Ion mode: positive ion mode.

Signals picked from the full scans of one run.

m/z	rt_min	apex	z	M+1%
699.102	2.68	5.4e3	2	103
377.146	2.68	3.2e3	-	-
586.275	2.68	3.0e3	-	-
667.096	2.68	2.7e3	-	-
272.186	2.69	1.4e4	-	-
593.574	2.69	4.1e3	-	-
336.194	2.69	3.5e3	-	-
387.156	2.69	3.4e3	-	-
414.741	2.69	2.8e3	2	62
515.099	2.69	2.7e3	-	-
643.618	2.69	2.5e3	-	-
543.616	2.69	1.3e4	3	97
605.309	2.69	1.2e4	2	61
450.251	2.69	6.9e3	2	47
328.158	2.69	6.4e3	-	-
627.296	2.69	4.8e3	-	-
616.303	2.69	4.6e3	2	60
417.451	2.69	3.1e3	-	-
814.916	2.69	3.0e3	2	87
409.218	2.69	2.8e3	2	58
236.073	2.69	2.8e3	-	-
556.263	2.69	2.7e3	3	77
147.091	2.70	9.4e3	1	13
215.125	2.70	8.0e3	-	-
450.503	2.70	6.7e3	-	-
536.023	2.70	3.7e3	-	-
450.747	2.70	3.5e3	-	-
272.933	2.70	6.9e3	-	-
830.601	2.70	4.6e3	-	-
793.384	2.70	4.6e3	-	-
830.198	2.70	4.6e3	-	-
632.327	2.70	4.1e3	-	-
830.800	2.70	3.4e3	-	-
328.655	2.70	3.3e3	-	-
436.263	2.70	3.2e3	-	-
536.276	2.70	2.7e3	-	-
557.088	2.70	2.6e3	-	-
947.960	2.71	1.2e4	-	-
766.360	2.71	9.5e3	1	22
766.761	2.71	9.4e3	-	-
